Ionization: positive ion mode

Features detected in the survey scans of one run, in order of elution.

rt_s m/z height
970 228.200 3.8e1
970 358.308 2.8e1
970 339.337 2.3e1
970 662.652 2.2e1
970 182.190 2.0e1
970 556.580 1.9e1
970 704.715 1.6e1
971 250.183 4.1e1
971 592.585 4.1e1
971 212.199 2.5e1
971 614.556 2.3e1
971 240.235 2.0e1
971 142.988 1.3e1
971 566.568 4.8e1
971 508.488 1.9e1
971 113.967 1.1e1
971 436.257 1.1e1
971 147.932 1.0e1
972 182.970 4.6e1
972 604.581 3.5e1
972 567.555 1.9e1
972 546.493 1.7e1
972 487.380 1.6e1
972 611.645 1.4e1
972 586.528 8.1e0
972 578.561 4.3e1
972 534.508 3.4e1
972 540.551 2.7e1
972 141.988 2.3e1
972 715.197 1.4e1
972 700.663 1.2e1
972 659.625 1.1e1
973 621.623 1.9e1
973 577.567 1.5e1
973 691.674 1.0e1
973 594.602 4.1e1
973 536.520 2.9e1
973 628.572 2.0e1
973 165.993 1.1e1
973 673.623 1.1e1
